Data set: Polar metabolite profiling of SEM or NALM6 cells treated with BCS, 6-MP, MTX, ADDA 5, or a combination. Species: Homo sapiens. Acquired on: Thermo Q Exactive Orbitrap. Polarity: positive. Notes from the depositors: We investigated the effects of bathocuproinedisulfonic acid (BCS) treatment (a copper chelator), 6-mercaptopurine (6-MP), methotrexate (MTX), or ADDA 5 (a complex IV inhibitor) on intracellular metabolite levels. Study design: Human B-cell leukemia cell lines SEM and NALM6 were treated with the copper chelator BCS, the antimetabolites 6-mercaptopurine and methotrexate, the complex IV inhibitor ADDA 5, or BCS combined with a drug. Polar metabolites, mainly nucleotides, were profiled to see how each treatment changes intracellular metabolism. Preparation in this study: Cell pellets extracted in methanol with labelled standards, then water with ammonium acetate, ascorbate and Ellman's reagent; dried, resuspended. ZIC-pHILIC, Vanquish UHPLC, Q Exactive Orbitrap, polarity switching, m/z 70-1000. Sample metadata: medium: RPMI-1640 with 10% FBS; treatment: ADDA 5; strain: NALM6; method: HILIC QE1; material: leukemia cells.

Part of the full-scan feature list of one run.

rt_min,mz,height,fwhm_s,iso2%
10.25,480.988,8.7e4,15,-
10.25,346.124,8.0e4,15,-
10.25,454.997,7.8e4,36,-
10.25,391.097,7.6e4,16,-
10.25,154.061,7.5e4,71,-
10.25,420.114,7.4e4,23,-
10.25,351.103,7.1e4,21,-
10.25,482.035,6.7e4,10,-
10.25,175.071,6.6e4,42,-
10.25,459.987,6.5e4,15,-
10.25,477.082,5.8e4,18,-
10.25,261.060,5.7e4,39,-
10.25,194.066,5.7e4,16,-
10.25,415.172,5.3e4,19,-
10.25,275.039,5.3e4,7,-
10.25,260.185,5.3e4,23,-
10.25,502.243,5.2e4,24,-
10.25,178.159,5.0e4,29,-
10.28,584.088,6.5e5,15,-
10.28,333.092,5.9e5,15,-
10.28,422.035,4.1e5,13,-
10.28,165.051,4.0e5,23,-
10.28,124.093,3.8e5,34,-
10.28,252.071,3.5e5,13,-
10.28,226.055,2.8e5,16,-
10.28,277.066,2.6e5,16,-
10.28,561.921,2.4e5,18,-
10.28,200.040,2.3e5,23,-
10.28,523.997,1.5e5,19,-
10.28,124.101,1.3e5,18,-
10.28,241.066,1.2e5,24,-
10.28,349.087,1.2e5,50,-
10.28,461.001,1.0e5,34,-
10.28,280.066,9.9e4,24,-
10.28,348.092,9.8e4,32,-
10.28,268.066,8.3e4,19,-
10.28,208.081,8.1e4,28,-
10.28,246.984,8.1e4,15,-
10.28,213.159,7.3e4,73,-
10.28,162.039,7.0e4,19,-
10.28,439.019,6.8e4,16,-
10.28,169.060,6.5e4,42,-
10.28,229.199,6.1e4,34,-
10.28,194.084,5.7e4,21,-
10.28,313.051,5.6e4,16,-
10.28,184.081,5.6e4,18,-
10.28,312.092,5.5e4,15,-
10.28,286.055,5.2e4,32,-
10.28,167.048,4.9e4,11,-
10.28,358.097,4.7e4,18,-
10.31,291.129,3.5e5,13,-
10.31,601.950,8.1e4,13,-
10.31,412.389,6.5e4,19,-
10.31,125.037,6.4e4,10,-
10.31,507.260,6.2e4,16,-
10.31,190.107,4.5e4,44,-
10.33,627.948,1.2e5,15,-
10.33,429.039,7.2e4,23,-
10.33,397.202,5.7e4,15,-
10.36,348.070,5.9e5,29,-
10.36,589.009,3.5e5,18,-
10.36,344.108,2.7e5,15,-
10.36,602.948,2.1e5,18,-
10.36,569.009,1.4e5,26,-
10.36,551.952,1.2e5,18,-
10.36,452.103,1.2e5,32,-
10.36,759.975,1.2e5,19,-
10.36,546.998,1.1e5,10,-
10.36,567.969,8.2e4,16,-
10.36,563.922,7.9e4,19,-
10.36,270.148,7.9e4,60,-
10.36,545.958,7.7e4,10,-
10.36,278.121,7.0e4,13,-
10.36,680.479,6.7e4,45,-
10.36,303.047,6.4e4,24,-
10.36,112.075,5.9e4,60,-
10.36,254.120,5.2e4,15,-
10.39,426.991,9.3e4,16,-
10.39,290.268,8.9e4,47,-
10.39,503.229,8.3e4,78,-
10.39,436.222,8.0e4,13,-
10.39,424.052,7.7e4,13,-
10.39,374.362,6.7e4,63,-
10.39,279.070,5.4e4,23,-
10.39,118.050,4.5e4,15,-
10.41,139.086,6.6e4,89,-
10.44,124.095,2.5e5,7,-
10.44,123.079,2.5e5,10,-
10.44,88.112,1.4e5,47,-
10.44,483.084,1.0e5,29,-
10.44,82.052,8.6e4,15,-
10.44,439.223,8.4e4,10,-
10.44,521.196,7.2e4,10,-
10.44,84.055,7.1e4,23,-
10.44,330.336,6.6e4,39,-
10.44,139.074,6.3e4,21,-
10.44,87.055,6.3e4,23,-
10.44,97.039,5.6e4,65,-
10.44,194.044,5.1e4,18,-
10.44,91.724,4.9e4,8,-
10.44,364.087,4.8e4,23,-
10.47,441.079,2.9e5,36,-
10.47,391.043,2.7e5,16,-
10.47,746.097,2.1e5,11,-
10.47,251.087,1.9e5,28,-
10.47,316.065,1.0e5,40,-
10.47,124.106,6.4e4,18,-
10.47,89.071,6.2e4,13,-
10.47,128.070,5.9e4,39,-
10.47,156.138,5.5e4,59,-
10.47,382.078,5.3e4,18,-
10.47,151.096,4.8e4,16,-
10.47,113.042,4.8e4,11,-
10.47,120.055,3.9e4,11,-
10.50,119.085,1.9e5,24,-
10.50,137.065,1.4e5,39,-
10.50,438.123,9.9e4,36,-
10.50,152.056,5.2e4,18,-
10.50,141.029,4.8e4,85,-
10.50,192.076,4.2e4,13,-
10.50,113.034,3.5e4,15,-
10.52,124.094,2.5e5,15,-
10.52,190.049,1.7e5,138,-
10.52,139.017,1.2e5,47,-
10.52,197.103,9.2e4,70,-
10.52,177.050,7.7e4,16,-
10.52,216.086,6.3e4,18,-
10.52,284.098,5.8e4,26,-
10.52,179.081,5.8e4,68,-
10.52,367.035,5.6e4,11,-
10.52,179.045,5.6e4,32,-
10.52,209.003,5.4e4,18,-
10.52,221.055,4.0e4,15,-
10.55,124.102,7.4e4,13,-
10.55,174.076,5.1e4,19,-
10.58,247.056,5.7e4,19,-
10.58,142.086,5.5e4,15,-
10.58,99.068,4.4e4,16,-
10.60,166.050,8.2e4,91,-
10.60,94.045,6.2e4,23,-
10.60,238.089,4.8e4,36,-
10.63,199.144,8.0e4,78,-
10.63,196.982,7.4e4,28,-
10.63,470.113,7.0e4,21,-
10.63,295.050,6.8e4,15,-
10.63,143.039,5.5e4,24,-
10.63,176.082,5.4e4,13,-
10.63,415.008,4.6e4,11,-
10.66,181.008,5.1e5,28,-
10.66,375.114,4.2e5,15,-
10.66,365.068,2.5e5,13,-
10.66,362.119,2.3e5,18,-
10.66,334.076,2.3e5,47,-
10.66,147.028,1.6e5,26,-
10.66,482.996,1.1e5,18,-
10.66,446.034,8.6e4,24,-
10.66,548.228,7.0e4,67,-
10.66,450.018,6.4e4,29,-
10.66,120.102,5.1e4,19,-
10.66,205.060,5.0e4,37,-
10.66,243.049,5.0e4,11,-
10.66,312.018,4.9e4,19,-
10.69,190.034,5.0e5,23,-
10.69,230.027,4.0e5,24,-
10.69,225.071,3.5e5,19,-
10.69,189.050,1.9e5,16,-
10.69,231.061,1.8e5,24,-
10.69,360.113,1.7e5,11,-
10.69,207.061,1.4e5,36,-
10.69,246.000,1.3e5,24,-
10.69,307.065,1.2e5,10,-
10.69,172.133,9.6e4,52,-
10.69,161.082,7.3e4,29,-
10.69,170.117,7.2e4,29,-
10.69,365.025,6.6e4,86,-
10.69,262.056,6.6e4,10,-
10.69,424.108,6.5e4,55,-
10.69,249.071,6.1e4,21,-
10.69,393.290,6.1e4,102,-
10.69,110.071,5.9e4,15,-
10.69,144.029,5.5e4,47,-
10.69,286.097,5.4e4,11,-
10.69,185.164,5.2e4,31,-
10.69,239.012,5.1e4,19,-
10.69,122.071,5.1e4,45,-
10.69,330.029,5.1e4,19,-
10.69,788.612,4.9e4,21,-
10.69,170.081,4.8e4,13,-
10.69,103.086,4.5e4,15,-
10.69,162.997,4.5e4,11,-
10.69,147.080,4.3e4,24,-
10.71,124.083,6.4e5,5,-
10.71,208.045,3.4e5,28,-
10.71,124.049,1.8e5,11,-
10.71,329.045,9.3e4,16,-
10.71,663.452,6.3e4,24,-
10.71,211.071,6.2e4,50,-
10.71,214.180,5.2e4,59,-
10.71,513.119,5.1e4,16,-
10.71,428.022,3.5e4,16,-
